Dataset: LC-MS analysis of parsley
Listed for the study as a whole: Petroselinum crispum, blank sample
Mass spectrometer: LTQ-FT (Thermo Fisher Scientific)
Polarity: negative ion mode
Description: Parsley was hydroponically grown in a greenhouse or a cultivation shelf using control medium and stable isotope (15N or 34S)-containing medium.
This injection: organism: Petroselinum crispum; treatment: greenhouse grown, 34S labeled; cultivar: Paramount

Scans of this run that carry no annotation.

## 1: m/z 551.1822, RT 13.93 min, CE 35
209.0193;100.0

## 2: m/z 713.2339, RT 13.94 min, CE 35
209.0192;100.0, 503.2318;60.1

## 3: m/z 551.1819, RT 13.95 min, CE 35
209.0555;100.0

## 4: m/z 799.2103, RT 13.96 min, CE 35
293.8446;13.2, 295.0422;100.0, 353.2143;17.5, 385.1664;27.0, 457.1211;54.7, 471.0705;9.7, 474.8550;8.3, 484.8284;7.6, 503.3297;16.7, 511.0529;6.2, 589.2495;23.5, 607.3055;37.9, 753.0988;15.3

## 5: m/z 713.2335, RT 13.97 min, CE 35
208.9951;100.0, 503.2601;63.0

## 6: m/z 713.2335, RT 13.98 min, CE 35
209.1139;100.0, 210.0078;24.8, 503.2103;29.1, 504.2309;36.4, 684.4183;3.2

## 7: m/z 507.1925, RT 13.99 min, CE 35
197.1741;14.9, 209.0555;100.0, 285.2961;7.4, 327.3298;14.4, 343.0705;5.4, 344.9742;13.6, 371.1190;50.3, 463.8690;12.9, 489.3330;46.5

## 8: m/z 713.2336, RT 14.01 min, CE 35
209.0997;100.0, 210.1832;70.6, 282.9044;8.2, 503.4531;6.9, 504.1617;71.1, 625.4694;9.0

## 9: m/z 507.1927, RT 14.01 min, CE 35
191.1954;10.2, 209.1461;100.0, 210.0597;4.3, 257.2009;15.9, 259.3096;2.5, 273.3026;4.5, 343.1506;4.2, 346.4218;16.3, 387.2395;3.8, 408.9469;3.4, 418.2034;2.8, 463.3849;7.1, 489.4120;19.8

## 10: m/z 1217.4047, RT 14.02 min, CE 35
940.3506;52.1, 1011.1807;100.0, 1027.0247;17.2, 1173.6011;28.8, 1199.1151;28.8

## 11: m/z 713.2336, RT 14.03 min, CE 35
210.1817;78.5, 685.7822;100.0

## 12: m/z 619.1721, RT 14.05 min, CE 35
317.1542;3.2, 393.1336;2.4, 411.1710;7.3, 429.1980;100.0, 453.2286;6.5, 471.1931;36.5, 499.2839;2.1, 525.2864;9.3, 543.1602;61.3, 569.2119;5.6, 575.1946;4.1, 587.2581;96.7, 601.2668;28.5

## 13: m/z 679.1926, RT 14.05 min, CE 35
413.1483;100.0

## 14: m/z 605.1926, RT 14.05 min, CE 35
214.9432;3.4, 247.0883;3.6, 265.1898;14.4, 283.2143;12.5, 317.1529;7.0, 329.1145;3.7, 397.1249;7.0, 415.2633;17.9, 472.1267;4.6, 485.2041;3.3, 511.2491;4.8, 529.2034;3.8, 544.2361;9.2, 545.2144;4.0, 555.1862;2.3, 573.2800;100.0, 587.2381;7.1

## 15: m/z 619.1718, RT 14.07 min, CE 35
317.1818;2.1, 393.2344;2.3, 411.2068;8.5, 429.2011;100.0, 453.2251;6.5, 471.2562;34.4, 493.2418;2.3, 525.2408;10.6, 543.2223;57.3, 569.2470;4.0, 575.2473;4.9, 587.1828;94.8, 601.1813;27.3

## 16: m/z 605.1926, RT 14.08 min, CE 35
215.0789;3.2, 247.1602;3.1, 265.1757;16.4, 283.1012;12.2, 317.1459;6.4, 329.1080;2.5, 359.0848;2.1, 397.2383;6.5, 415.1897;12.5, 472.1485;2.0, 485.2296;3.4, 511.2471;4.4, 529.1932;4.3, 544.1927;7.3, 545.1834;2.0, 555.1489;2.2, 573.1852;100.0, 587.3492;5.0

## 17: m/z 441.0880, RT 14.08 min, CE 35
175.1231;77.9, 193.1273;12.9, 220.9046;6.6, 235.1810;3.0, 243.0179;2.8, 254.0939;2.8, 257.2141;2.1, 264.9058;21.2, 337.1144;3.1, 355.1512;3.5, 379.1372;86.8, 397.1545;100.0, 423.1756;6.0

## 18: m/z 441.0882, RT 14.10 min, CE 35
143.0797;3.6, 175.0367;48.2, 193.0701;17.7, 220.9275;2.3, 264.8180;14.0, 272.0081;2.3, 304.2087;4.4, 305.7709;2.2, 379.1746;93.1, 397.0917;100.0, 423.0724;6.0

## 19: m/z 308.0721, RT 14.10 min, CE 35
128.0024;8.9, 143.0584;10.0, 162.0774;8.8, 179.0686;18.4, 210.1904;6.3, 247.1973;2.8, 254.0966;92.8, 255.1121;2.5, 272.1465;100.0, 273.1871;2.6, 289.2451;4.0, 290.1152;63.5

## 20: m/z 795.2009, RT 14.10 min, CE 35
346.1328;14.3, 471.2245;16.3, 545.2152;36.8, 559.4148;30.5, 601.1279;51.9, 605.2517;100.0, 633.3930;34.2, 674.2205;66.0, 705.2213;63.2, 720.1958;45.0, 735.4144;24.3, 753.0647;14.3

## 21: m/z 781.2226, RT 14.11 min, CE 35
254.1647;17.8, 289.8223;14.9, 400.0402;65.6, 417.2136;13.6, 425.1301;11.4, 436.0062;20.3, 468.4498;32.5, 547.4310;43.6, 549.2214;24.8, 591.4518;23.4, 592.4531;7.3, 615.2240;21.6, 617.1517;12.5, 618.9566;100.0, 646.9758;33.6, 707.2419;30.5, 739.5067;65.0, 749.4233;25.9, 762.8022;33.6, 763.6396;11.5

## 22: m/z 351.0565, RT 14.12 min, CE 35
112.9509;14.2, 114.0287;11.1, 147.1090;13.1, 175.1411;100.0, 193.0189;23.7, 211.0092;7.0, 212.9309;12.1, 221.9525;38.0, 231.0832;11.1, 235.2577;24.0, 259.1371;7.0, 280.2480;10.1, 297.1086;33.6, 299.1460;18.3, 307.1633;27.4, 333.2599;46.1

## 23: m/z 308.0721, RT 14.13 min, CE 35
128.0478;8.7, 143.0342;11.2, 162.0289;11.2, 179.0956;19.7, 210.1854;6.2, 215.1089;2.4, 247.0828;2.2, 254.1064;97.9, 255.1577;2.1, 272.0642;100.0, 273.1606;3.2, 290.0174;62.9

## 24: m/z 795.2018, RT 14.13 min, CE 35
291.1921;15.0, 322.7948;13.6, 395.2907;84.2, 511.2250;25.6, 559.3148;43.9, 572.7294;15.0, 573.3517;45.9, 584.8580;15.5, 587.3489;47.2, 605.2701;75.4, 633.0640;39.6, 647.4423;49.9, 651.4862;45.0, 661.3807;20.4, 673.2618;38.4, 701.3525;23.7, 705.2489;100.0, 719.3026;57.6, 735.3947;43.3, 751.2736;23.2, 763.2949;38.7, 764.3887;56.2

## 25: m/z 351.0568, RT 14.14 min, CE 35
110.8920;15.8, 133.0884;48.9, 171.1382;54.3, 172.0134;17.8, 174.9412;100.0, 177.0822;32.9, 189.0189;51.3, 193.0377;98.7, 214.9654;13.9, 235.1817;60.0, 246.0747;25.9, 261.2636;93.5, 319.0643;35.7, 323.1851;19.9, 333.1194;65.7, 336.2617;25.9

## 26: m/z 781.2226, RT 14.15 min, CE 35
244.8448;38.6, 277.2553;40.6, 299.0103;26.6, 391.1508;30.6, 404.1212;33.7, 405.9351;27.1, 429.1977;47.9, 438.9188;36.5, 442.9562;27.9, 448.2833;17.2, 459.2465;33.3, 519.1129;41.8, 569.8682;28.4, 591.3298;38.1, 619.3182;48.7, 642.7701;50.3, 643.4573;83.0, 705.4045;23.5, 721.5287;44.4, 749.3018;100.0, 750.4236;26.1, 763.2236;40.3

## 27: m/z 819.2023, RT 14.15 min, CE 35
476.8323;3.5, 605.1924;100.0, 643.0379;12.9, 645.1942;3.7, 757.2111;2.2, 774.4139;2.8

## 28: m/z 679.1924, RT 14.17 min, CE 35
272.1645;13.4, 295.1315;13.4, 308.0932;19.6, 337.3218;12.9, 368.2578;7.5, 369.7701;36.4, 388.8480;13.4, 392.2457;7.5, 458.3016;21.8, 459.2970;15.1, 503.0131;44.2, 525.2645;5.8, 545.3026;9.7, 550.2119;7.5, 560.3173;37.2, 578.7717;11.7, 634.4479;17.6, 661.1367;100.0

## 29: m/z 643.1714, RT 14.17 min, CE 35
303.0554;11.4, 321.0672;8.5, 437.0920;2.2, 479.2255;26.9, 497.1393;9.0, 539.1332;38.0, 624.5875;5.1, 625.1920;100.0

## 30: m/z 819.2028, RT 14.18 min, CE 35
471.1766;3.0, 605.3550;100.0, 630.2847;2.0, 643.4256;6.8, 681.4440;3.1, 683.1698;2.0

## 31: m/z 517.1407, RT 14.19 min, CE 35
174.9982;100.0, 201.9070;7.7, 251.1125;4.0, 265.1037;5.2, 295.2666;8.5, 325.2666;8.8, 333.0441;2.9, 337.0394;27.8, 341.1683;26.5, 396.9788;12.8, 401.4048;3.6, 419.0216;7.8, 427.3230;4.6, 429.5036;16.9, 430.2213;17.9, 457.2501;2.2, 471.2128;6.7, 481.0412;7.1, 482.2974;3.8, 499.0096;8.2, 500.4970;7.2

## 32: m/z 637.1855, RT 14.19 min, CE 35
261.1043;6.1, 293.1334;3.3, 295.2110;100.0, 328.1005;2.0, 330.2068;6.0, 337.2131;33.3, 364.1167;2.8, 402.0816;2.0, 503.3430;3.4, 577.0064;3.1, 592.9934;3.4, 619.1954;8.2

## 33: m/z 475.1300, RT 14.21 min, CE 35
164.9756;3.2, 174.9944;5.8, 192.0146;3.5, 237.2698;2.3, 261.1251;9.7, 280.1388;5.5, 281.0217;5.1, 299.0205;100.0, 335.3151;2.2, 337.1395;30.8, 355.3036;2.6, 360.2749;2.5, 385.2270;32.7, 413.3039;2.5, 429.1008;15.6, 431.6775;2.1, 456.4908;3.4, 457.2659;17.0

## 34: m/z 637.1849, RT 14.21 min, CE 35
277.0255;2.1, 295.1494;100.0, 298.9804;2.1, 337.1835;29.8, 389.0726;9.2, 427.2233;3.6, 461.0586;5.4

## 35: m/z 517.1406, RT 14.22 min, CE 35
163.8655;9.9, 174.9778;100.0, 231.1431;17.2, 269.0500;18.2, 275.0304;31.6, 276.8147;35.5, 308.6908;25.9, 319.3320;34.0, 327.2476;39.6, 328.0475;21.1, 337.3007;51.2, 384.3966;19.9, 402.4510;30.2, 419.2382;38.2, 430.0997;39.6, 436.1747;14.1, 445.3036;12.6, 455.4366;36.7, 457.1553;22.5, 473.4974;22.4, 499.4490;57.7

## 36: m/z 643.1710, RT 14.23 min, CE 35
303.0330;8.4, 321.1688;6.6, 437.1868;2.1, 479.1146;23.6, 497.1635;11.5, 539.1784;35.7, 625.1199;100.0

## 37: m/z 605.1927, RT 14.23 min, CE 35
217.1569;5.2, 264.9860;57.4, 266.1600;5.3, 266.9896;4.8, 283.1619;8.4, 284.0537;7.9, 307.3768;4.9, 319.0950;11.0, 323.1298;10.2, 330.1753;5.9, 341.2596;37.0, 385.1481;4.5, 397.0715;6.5, 415.1597;18.5, 416.0632;9.6, 430.9429;12.3, 509.0679;9.1, 563.0010;6.3, 573.3463;5.2, 574.2409;85.2, 575.2588;100.0, 589.3019;4.9

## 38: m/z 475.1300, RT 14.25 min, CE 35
133.0477;4.4, 165.1424;6.7, 174.8848;12.3, 213.1021;5.1, 221.1009;3.8, 222.0965;5.5, 259.7068;5.0, 280.1181;13.4, 285.2876;4.9, 295.2746;5.6, 296.7298;4.1, 299.1213;39.4, 337.2433;100.0, 355.0839;11.5, 385.2248;47.7, 401.1444;10.1, 413.1088;2.3, 415.2530;7.3, 429.1938;21.6, 431.4854;13.0, 439.1921;3.1, 456.8537;25.7

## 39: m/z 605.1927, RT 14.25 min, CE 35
220.7863;8.3, 264.8728;41.6, 266.1364;5.8, 283.0882;8.9, 308.3184;6.2, 318.1382;3.9, 319.2712;6.9, 323.0205;13.6, 330.1145;6.2, 341.1902;69.8, 415.1282;13.3, 416.2873;6.0, 417.2250;9.7, 431.0956;24.8, 445.2285;4.2, 461.2716;8.2, 527.2046;6.3, 573.6166;5.8, 574.2234;100.0, 575.2997;98.3, 587.9984;6.5, 589.3867;13.4

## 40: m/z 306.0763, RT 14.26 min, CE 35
128.0737;10.3, 133.0549;2.2, 143.0688;11.6, 160.0459;10.9, 177.0786;11.8, 179.1418;8.1, 210.1959;5.5, 254.0984;95.9, 272.0536;100.0, 288.1607;68.1

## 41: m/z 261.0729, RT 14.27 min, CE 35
114.8776;8.3, 115.9355;7.0, 132.0738;4.6, 145.0240;28.5, 146.0311;96.9, 186.9769;15.6, 188.9684;4.4, 217.1544;5.9, 218.9845;3.1, 224.9960;3.3, 231.1320;19.6, 242.9947;100.0

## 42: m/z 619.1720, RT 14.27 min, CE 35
362.2136;2.8, 408.1656;9.6, 411.2397;3.2, 412.2657;6.0, 429.1581;48.8, 430.2644;65.4, 453.3102;3.3, 454.2925;5.7, 471.1794;12.0, 472.2285;27.4, 506.0078;2.2, 525.1365;4.2, 526.2398;8.6, 543.2386;17.2, 544.2088;47.1, 570.0769;5.8, 575.8325;3.0, 576.5085;3.2, 587.1639;16.8, 588.2397;100.0, 601.2180;5.4, 602.2092;29.2

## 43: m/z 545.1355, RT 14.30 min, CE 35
175.1603;3.1, 203.0980;100.0, 209.0973;4.1, 261.1003;3.4, 296.2088;2.7, 297.3185;2.2, 337.2748;5.7, 339.1097;8.9, 356.0858;6.7, 369.0494;15.9, 399.2064;8.1, 423.2236;2.2, 473.0220;2.0, 480.7708;2.9, 485.0167;5.6, 501.0098;3.6, 503.4669;6.1, 526.1661;7.8, 527.1552;28.5, 528.2790;5.7

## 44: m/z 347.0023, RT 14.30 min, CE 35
114.9880;3.9, 132.9594;11.9, 175.0920;100.0, 210.9943;4.9, 270.9977;3.5, 287.1045;2.3, 310.0512;5.6

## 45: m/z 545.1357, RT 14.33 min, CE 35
203.1256;100.0, 283.2966;2.0, 326.9955;2.3, 337.1418;4.8, 341.9874;2.3, 397.2229;2.8, 409.9653;2.1, 411.1075;2.3, 439.0760;2.2, 484.8112;4.3, 500.5950;3.3, 503.1834;4.5, 526.4232;4.4

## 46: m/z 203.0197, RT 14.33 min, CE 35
68.9803;44.8, 70.8953;2.2, 72.9054;8.9, 78.9530;5.4, 84.9859;3.1, 87.0321;12.5, 96.9300;100.0, 98.9931;4.3, 111.0078;2.8, 113.0458;3.7, 115.0158;37.9, 117.0181;3.4, 122.9836;2.5, 129.0219;7.9, 140.9934;78.8, 159.0124;10.1, 184.9860;17.3

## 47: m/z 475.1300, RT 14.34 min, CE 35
203.0990;2.1, 227.1060;2.1, 273.1837;2.8, 325.1832;5.3, 338.1584;5.6, 342.1689;4.5, 353.1928;2.2, 356.1286;2.1, 389.0658;100.0, 457.9011;15.5

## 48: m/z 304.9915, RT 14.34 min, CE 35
114.9932;6.5, 133.0195;100.0, 245.0144;14.0

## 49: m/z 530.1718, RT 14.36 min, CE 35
188.1367;100.0, 248.1609;2.6, 354.1695;6.2, 367.3948;3.0, 372.9050;2.3, 398.0637;3.6, 401.3453;2.9, 415.1727;4.8, 426.1371;2.1, 429.4250;2.3, 439.3282;6.1, 443.5194;2.6, 470.2415;11.7, 484.3010;2.9, 486.0378;17.3

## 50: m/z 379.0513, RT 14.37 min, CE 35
133.0178;43.6, 135.9337;2.7, 174.8970;4.6, 178.8822;4.2, 192.9221;7.6, 203.0548;20.1, 205.1241;4.8, 207.0333;11.2, 217.1167;20.1, 229.0747;5.1, 241.1265;10.8, 244.9403;7.8, 267.1266;3.5, 295.2164;3.1, 301.0485;3.8, 305.2365;4.2, 319.1295;100.0, 333.9994;2.7, 341.1064;59.3, 343.0875;9.0, 351.3386;3.0, 361.2149;19.5

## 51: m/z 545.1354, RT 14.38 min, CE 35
186.1765;5.3, 203.0421;80.0, 204.0688;100.0, 230.1368;6.1, 296.0314;6.6, 324.1900;5.9, 325.9516;9.9, 342.2485;50.5, 363.1716;8.1, 369.1066;7.4, 370.0474;26.5, 400.3041;11.9, 412.1385;18.9, 418.3053;4.8, 485.1645;11.7, 500.0533;9.4, 502.3096;27.6, 507.2114;5.9, 514.2822;8.6, 516.1860;6.1, 527.6873;12.6, 528.3007;13.6

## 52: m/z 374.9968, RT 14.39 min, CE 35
133.0420;14.4, 203.0013;100.0, 241.0317;5.2, 315.1188;2.7, 331.2653;2.4, 356.9950;3.4

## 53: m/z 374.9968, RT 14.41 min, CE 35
133.0277;16.8, 203.0736;100.0, 241.0807;6.2, 331.0546;2.7, 356.9453;3.9

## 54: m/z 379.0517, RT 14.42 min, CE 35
115.0975;12.4, 133.0764;35.0, 175.0594;3.1, 192.9641;2.6, 203.1121;8.1, 206.9435;2.9, 217.1187;5.9, 241.0186;37.9, 244.9519;9.7, 246.9633;9.9, 257.1312;7.2, 304.9508;2.1, 307.2418;2.8, 319.0526;70.1, 335.1642;9.0, 341.0322;100.0, 343.3061;25.6, 361.0844;19.4

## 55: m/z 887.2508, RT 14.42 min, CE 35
348.1888;2.6, 427.2050;2.3, 513.4560;3.2, 545.0109;4.7, 579.4210;4.3, 645.2348;100.0, 683.1283;4.5

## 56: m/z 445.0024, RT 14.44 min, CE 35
203.0623;100.0

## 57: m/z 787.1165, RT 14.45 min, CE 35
241.1696;9.5, 392.7848;3.1, 405.3019;2.9, 408.8485;3.5, 416.8084;5.2, 427.1243;42.0, 442.3071;3.1, 442.9645;3.8, 445.0644;100.0, 452.0620;5.5, 483.9083;3.1, 490.8007;4.8, 521.0806;32.8, 527.1279;3.5, 532.0744;17.6, 582.9113;8.3, 610.9140;14.0, 670.3508;10.3, 768.3633;5.7, 769.1708;7.6

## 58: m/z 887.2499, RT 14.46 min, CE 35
382.9848;2.8, 501.9188;2.5, 513.0598;6.4, 544.9542;3.8, 585.3906;3.8, 605.2042;2.5, 645.2558;100.0, 681.4789;2.4, 798.7562;3.4

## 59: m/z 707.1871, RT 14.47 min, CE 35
203.0616;100.0, 346.3525;3.3, 361.8768;5.5, 365.0275;8.5, 431.1301;7.5, 445.0424;7.7, 449.1501;11.3, 499.0407;28.4, 502.8948;10.3, 517.4255;6.5, 524.1808;16.8, 527.2673;5.7, 530.8304;33.0, 572.3065;4.1, 573.2252;6.3, 605.7277;13.8, 616.9877;4.9, 660.5981;15.0, 662.2351;2.9, 663.2064;14.6, 689.2068;6.3

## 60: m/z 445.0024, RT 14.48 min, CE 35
203.0043;100.0

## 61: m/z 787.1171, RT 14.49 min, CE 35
240.9809;8.7, 314.9414;8.7, 327.8870;4.4, 371.1234;9.2, 383.1475;8.2, 426.9990;76.7, 445.1069;100.0, 499.1436;6.6, 520.7773;15.9, 541.2714;3.1, 545.3678;5.1, 583.3287;4.9, 603.4609;4.6, 653.3440;2.7, 681.8254;5.1, 682.4548;4.7, 686.1790;14.6, 687.2237;7.2, 759.3312;9.0

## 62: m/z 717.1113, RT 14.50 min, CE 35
240.9949;7.3, 245.1645;2.1, 315.0633;23.7, 375.1052;100.0, 451.2697;2.7, 469.0847;8.7, 472.7516;2.5, 473.4628;8.2, 474.5564;13.6, 494.9042;11.5, 513.1417;5.5, 525.2208;6.3, 570.3635;7.8, 582.8347;15.1, 618.1845;3.7, 619.2509;24.1, 656.8801;7.1, 681.0174;4.1, 699.1890;2.9

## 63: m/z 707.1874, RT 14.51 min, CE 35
203.0312;100.0, 365.2769;4.5, 460.3124;5.1, 463.2239;3.8, 503.1445;16.0, 515.2045;4.8, 531.0764;5.1, 572.8577;2.3, 621.3873;4.8, 662.9055;10.7
